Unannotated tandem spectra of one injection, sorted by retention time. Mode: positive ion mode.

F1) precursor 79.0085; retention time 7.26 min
**INTENSE** 63.9979
**MODERATE** 61.0109
**FAINT** 62.0187

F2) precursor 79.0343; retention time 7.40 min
**INTENSE** 63.9979
**MODERATE** 61.0108
**FAINT** 62.0187

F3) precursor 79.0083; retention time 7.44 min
**INTENSE** 63.9979
**MODERATE** 61.0108
**FAINT** 62.0186

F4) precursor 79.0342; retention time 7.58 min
**INTENSE** 63.9979
**MODERATE** 61.0108
**FAINT** 62.0187

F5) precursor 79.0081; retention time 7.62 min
**INTENSE** 63.9979
**MODERATE** 61.0108
**FAINT** 62.0187

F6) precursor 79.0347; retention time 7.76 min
**INTENSE** 63.9979
**MODERATE** 61.0108
**FAINT** 62.0187

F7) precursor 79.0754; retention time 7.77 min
**INTENSE** 63.9979
**MODERATE** 61.0108
**FAINT** 62.0187

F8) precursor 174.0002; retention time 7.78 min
**INTENSE** 160.0137
**MODERATE** 116.9663,159.0134,159.9849
**FAINT** 117.9662,130.9821,131.9535,131.9817,132.0809,145.9969,157.9969

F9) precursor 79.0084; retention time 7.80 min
**INTENSE** 63.9979
**MODERATE** 61.0108
**FAINT** 62.0187

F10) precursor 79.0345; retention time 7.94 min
**INTENSE** 63.9979
**MODERATE** 61.0108
**FAINT** 62.0187

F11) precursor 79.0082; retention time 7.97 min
**INTENSE** 63.9979
**MODERATE** 61.0108
**FAINT** 62.0187

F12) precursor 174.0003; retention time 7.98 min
**INTENSE** 160.0138
**MODERATE** 116.9664,159.0135,159.9850
**FAINT** 117.9663,130.9821,131.9535,131.9817,132.0810,145.9970,157.9970

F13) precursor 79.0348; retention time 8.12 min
**INTENSE** 63.9979
**MODERATE** 61.0109
**FAINT** 62.0187

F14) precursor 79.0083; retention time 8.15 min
**INTENSE** 63.9979
**MODERATE** 61.0109
**FAINT** 62.0187

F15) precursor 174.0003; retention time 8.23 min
**INTENSE** 160.0140
**MODERATE** 116.9664,159.0134,159.9850
**FAINT** 117.9662,130.9820,131.9535,131.9818,132.0809,145.9970,157.9970

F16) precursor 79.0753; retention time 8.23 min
**INTENSE** 63.9979
**MODERATE** 61.0108
**FAINT** 62.0187

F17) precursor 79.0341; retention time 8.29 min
**INTENSE** 63.9979
**MODERATE** 61.0109
**FAINT** 62.0187

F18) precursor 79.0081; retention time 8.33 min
**INTENSE** 63.9979
**MODERATE** 61.0108
**FAINT** 62.0187

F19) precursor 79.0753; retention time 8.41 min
**INTENSE** 63.9978
**MODERATE** 61.0108
**FAINT** 62.0186

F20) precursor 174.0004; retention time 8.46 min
**INTENSE** 160.0139
**MODERATE** 116.9663,159.0134
**FAINT** 117.9662,130.9821,131.9535,131.9817,132.0810,145.9971,157.9982,159.9850

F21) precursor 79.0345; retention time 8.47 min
**INTENSE** 63.9979
**MODERATE** 61.0109
**FAINT** 62.0187

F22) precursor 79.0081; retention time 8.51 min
**INTENSE** 63.9979
**MODERATE** 61.0109
**FAINT** 62.0187

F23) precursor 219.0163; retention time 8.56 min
**INTENSE** 159.0134
**MODERATE** 141.0006,144.9977
**FAINT** 95.0493,130.9821,201.1319,219.0160

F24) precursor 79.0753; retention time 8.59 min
**INTENSE** 63.9979
**MODERATE** 61.0108
**FAINT** 62.0187

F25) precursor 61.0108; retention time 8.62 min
**INTENSE** 61.0109,61.0399,61.0650
**MODERATE** 61.0287,61.0844

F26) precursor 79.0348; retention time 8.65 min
**INTENSE** 63.9979
**MODERATE** 61.0108
**FAINT** 62.0187

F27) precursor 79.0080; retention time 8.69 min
**INTENSE** 63.9979
**MODERATE** 61.0108
**FAINT** 62.0187

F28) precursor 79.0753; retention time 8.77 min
**INTENSE** 63.9979
**MODERATE** 61.0108
**FAINT** 62.0187

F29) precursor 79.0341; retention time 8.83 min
**INTENSE** 63.9979
**MODERATE** 61.0108
**FAINT** 62.0187

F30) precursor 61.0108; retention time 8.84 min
**INTENSE** 61.0109,61.0399,61.0650
**MODERATE** 61.0287,61.0844

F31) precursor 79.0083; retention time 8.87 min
**INTENSE** 63.9979
**MODERATE** 61.0109
**FAINT** 62.0187

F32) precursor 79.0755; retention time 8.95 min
**INTENSE** 63.9979
**MODERATE** 61.0109
**FAINT** 62.0187

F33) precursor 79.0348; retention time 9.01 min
**INTENSE** 63.9979
**MODERATE** 61.0109
**FAINT** 62.0187

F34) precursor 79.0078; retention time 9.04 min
**INTENSE** 63.9979
**MODERATE** 61.0108
**FAINT** 62.0187

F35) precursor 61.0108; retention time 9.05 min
**INTENSE** 61.0109,61.0399,61.0651
**MODERATE** 61.0287,61.0844

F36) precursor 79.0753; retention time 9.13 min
**INTENSE** 63.9979
**MODERATE** 61.0109
**FAINT** 62.0187

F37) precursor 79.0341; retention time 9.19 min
**INTENSE** 63.9979
**MODERATE** 61.0109
**FAINT** 62.0187

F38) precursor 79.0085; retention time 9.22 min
**INTENSE** 63.9979
**MODERATE** 61.0108
**FAINT** 62.0187

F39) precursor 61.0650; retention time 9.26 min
**INTENSE** 61.0650
**FAINT** 58.9952

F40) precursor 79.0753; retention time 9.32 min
**INTENSE** 63.9979
**MODERATE** 61.0108
**FAINT** 62.0187

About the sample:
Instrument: Q Exactive HF
Extract: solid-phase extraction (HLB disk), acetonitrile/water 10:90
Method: LC-HRMS Q Exactive HF, positive mode
Setting: river, Luxembourg monitoring
Material: river surface water
Data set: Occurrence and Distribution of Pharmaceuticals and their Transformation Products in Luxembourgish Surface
